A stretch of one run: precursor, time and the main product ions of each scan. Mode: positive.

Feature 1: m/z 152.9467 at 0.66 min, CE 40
66.0192/78 85.0021/85 90.9394/85 104.0466/100

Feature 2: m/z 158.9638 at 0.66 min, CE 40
90.9766/100

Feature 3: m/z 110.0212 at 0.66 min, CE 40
52.5020/83 62.7690/85 67.5461/84 75.0043/100 89.0074/92 102.6024/83

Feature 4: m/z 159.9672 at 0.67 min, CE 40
90.9768/100 91.9802/3

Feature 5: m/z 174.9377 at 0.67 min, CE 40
60.5516/91 100.1702/93 114.2172/92 118.9918/93 133.4539/100

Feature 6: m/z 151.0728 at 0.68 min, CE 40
62.9820/2 82.9450/100 90.9768/3

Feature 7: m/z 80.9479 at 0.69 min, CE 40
58.9589/2 63.3857/2 80.9478/100

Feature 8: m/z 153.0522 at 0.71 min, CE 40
109.0766/24 125.0711/100 135.0553/33

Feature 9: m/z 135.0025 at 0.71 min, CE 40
62.0356/14 62.9820/23 74.0237/100 75.0271/13

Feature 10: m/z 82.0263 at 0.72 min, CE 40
53.0390/100 55.0546/48 65.9281/12

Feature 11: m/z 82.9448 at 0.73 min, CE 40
55.0547/100 56.0499/65 82.9450/39

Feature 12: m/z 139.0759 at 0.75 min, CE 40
50.9871/16 73.9814/15 74.0965/100 95.9444/76 116.9674/17

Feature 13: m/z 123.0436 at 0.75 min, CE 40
56.0498/3 61.0400/100 62.0370/31 62.0433/56 63.0441/22 83.0605/2

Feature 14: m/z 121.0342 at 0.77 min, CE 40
61.0400/100

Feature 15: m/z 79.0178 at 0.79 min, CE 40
56.9651/100 58.5048/4 60.0447/6 61.0400/69 67.5100/43 74.9754/3 76.5151/49

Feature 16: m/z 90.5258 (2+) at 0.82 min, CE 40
56.9651/100 58.5049/6 61.0287/6 67.5100/47 74.9756/3 76.5152/52 79.0178/9 85.5205/7 88.0231/10

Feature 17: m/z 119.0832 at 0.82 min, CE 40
58.0655/93 59.0733/100 60.0766/7

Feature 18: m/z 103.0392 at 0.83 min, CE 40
58.0654/100 60.0809/32

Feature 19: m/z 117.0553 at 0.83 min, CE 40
58.0655/11 59.0732/16 70.0652/100 71.0686/11

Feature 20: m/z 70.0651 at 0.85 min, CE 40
68.0496/2 70.0652/100

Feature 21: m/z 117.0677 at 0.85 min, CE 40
70.0652/100 71.0687/10

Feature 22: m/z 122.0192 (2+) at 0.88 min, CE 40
56.9651/26 57.0336/2 61.0399/20 78.9969/6 79.0180/4 84.9597/100 85.9630/3 88.0229/9 95.0492/4 97.0076/28 99.0033/2 102.9705/27 105.0031/8 116.9860/3 120.0253/4 122.0192/77 134.9966/3

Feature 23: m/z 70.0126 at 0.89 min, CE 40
56.9652/100

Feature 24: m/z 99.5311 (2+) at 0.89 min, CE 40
56.9651/100 58.5048/8 60.0448/8 67.5100/39 69.0336/5 71.0492/5 72.0444/12 74.9754/3 76.5151/75 77.0128/10 79.0177/24 83.0126/4 85.5204/33 86.0180/7 88.0232/28 97.0077/11 97.0285/5

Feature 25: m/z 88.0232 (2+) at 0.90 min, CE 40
56.9651/100 58.5048/5 60.0447/7 67.5100/37 70.0652/4 71.0494/5 74.9754/3 76.5152/59 77.0129/7 79.0179/6 85.5206/18 86.0180/4 88.0231/8

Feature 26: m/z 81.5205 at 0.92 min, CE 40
53.0388/7 56.9651/100 60.9580/13 79.0543/3

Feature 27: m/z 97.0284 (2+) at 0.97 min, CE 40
55.0182/2 55.0294/2 55.0546/4 55.5549/2 56.0498/13 56.9424/3 56.9651/100 60.0447/14 60.9867/3 67.5101/18 68.0496/5 69.0337/23 69.0448/8 69.0696/2 70.2061/2 74.9756/3 76.5151/62 77.0127/11 78.9970/12 79.0177/10 79.0543/3 80.0130/9 83.5228/4 85.5206/45 86.0062/2 86.0179/7 88.0232/11 97.0286/54 134.0128/2

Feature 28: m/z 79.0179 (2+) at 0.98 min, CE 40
56.9651/100 58.5049/5 67.5100/37 76.5152/46 79.0178/2 85.5205/7 88.0233/2

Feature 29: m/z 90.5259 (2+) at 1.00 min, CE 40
56.9651/100 58.5048/8 67.5100/48 76.5152/49 79.0179/9 85.5206/8 88.0233/10

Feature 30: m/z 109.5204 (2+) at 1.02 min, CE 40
56.9651/100 57.0338/3 60.0447/5 62.9903/6 67.0544/20 67.2391/3 67.5100/5 75.0099/7 76.5153/37 77.0127/6 79.0543/5 80.6031/3 81.0699/6 82.0651/6 83.3193/3 84.0153/5 85.0285/18 85.5206/19 86.0179/6 87.0041/19 88.0233/5 89.0070/20 90.9036/18 90.9480/3 97.0099/4 97.0285/5 98.0123/42 107.0176/5 116.9862/5 134.9967/4 141.3529/4 158.9964/6 168.1035/4 172.7658/3 177.0077/5

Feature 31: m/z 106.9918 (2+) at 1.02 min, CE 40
56.9650/25 60.0446/7 60.9580/9 65.2915/4 67.5098/5 71.9295/7 78.9969/6 79.0543/29 80.3811/5 83.5231/5 84.5122/6 88.9527/25 89.9394/4 97.0077/100 110.3735/4 125.0112/9 125.9610/19 147.5652/5

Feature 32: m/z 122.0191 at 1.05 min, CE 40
56.9652/31 59.0687/5 61.0399/20 78.9970/6 84.9598/100 88.0231/3 95.0491/4 97.0077/32 99.0032/6 102.9704/28 105.0032/8 122.0192/76

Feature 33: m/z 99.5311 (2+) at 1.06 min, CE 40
56.9651/100 58.5047/7 60.0447/9 67.5100/34 72.0444/9 74.9754/3 76.5151/81 77.0129/6 79.0180/18 83.0128/3 85.5206/35 86.0179/6 88.0232/31 97.0076/11 97.0286/5

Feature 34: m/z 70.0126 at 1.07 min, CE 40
56.9651/100 58.5048/3 66.9438/2 67.5101/28

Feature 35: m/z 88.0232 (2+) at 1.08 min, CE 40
56.9651/100 58.5048/4 60.0447/7 67.5100/31 70.0651/3 74.9754/3 76.5152/62 77.0129/4 79.0179/5 85.5205/25 86.0178/3 88.0233/9

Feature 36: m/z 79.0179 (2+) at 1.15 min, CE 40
56.9651/100 58.5048/6 67.5100/34 74.9753/2 76.5151/47 85.5206/8 88.0232/3

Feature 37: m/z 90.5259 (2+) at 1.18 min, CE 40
56.9651/100 58.5048/8 67.5100/48 74.9754/2 76.5152/53 79.0179/9 85.5206/9 88.0231/11

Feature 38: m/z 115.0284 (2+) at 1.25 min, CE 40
55.0183/22 55.9347/4 56.9651/100 67.5100/16 69.0337/4 69.0700/20 70.0652/41 72.9372/11 73.0519/3 73.5098/3 74.9754/2 75.0262/2 76.5150/19 82.5151/9 85.5200/2 86.0599/5 86.0714/4 88.0232/4 89.5233/4 90.9479/9 92.0125/4 93.0368/11 94.8201/2 97.9913/12 100.9912/4 101.0180/3 110.9755/15 119.0015/4 128.9858/27 146.9962/55 165.0060/16 170.0128/2

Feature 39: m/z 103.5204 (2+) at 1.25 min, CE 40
55.0181/9 56.9651/100 57.0337/5 58.0655/18 58.5050/2 60.0448/17 60.0810/8 61.0399/8 67.5100/7 71.9520/2 74.9757/2 76.5150/9 84.9597/82 85.0285/5 85.5207/2 92.0124/5 97.9912/2 110.9757/6 120.9808/7 128.9855/17 146.9967/38 165.0064/11

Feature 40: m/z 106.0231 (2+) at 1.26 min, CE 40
55.0183/16 56.9651/100 60.0448/2 60.9580/3 67.5100/14 74.9754/3 76.5152/22 79.0542/6 83.5234/3 85.5206/2 88.0234/7 94.0009/2 97.0077/17 100.9907/3 103.0063/8 110.9754/4 116.0017/3 119.0016/3 128.9857/19 146.9964/47 165.0063/17

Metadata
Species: Canis lupus familiaris
Mass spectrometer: Thermo Q Exactive Orbitrap
Material: serum
Sample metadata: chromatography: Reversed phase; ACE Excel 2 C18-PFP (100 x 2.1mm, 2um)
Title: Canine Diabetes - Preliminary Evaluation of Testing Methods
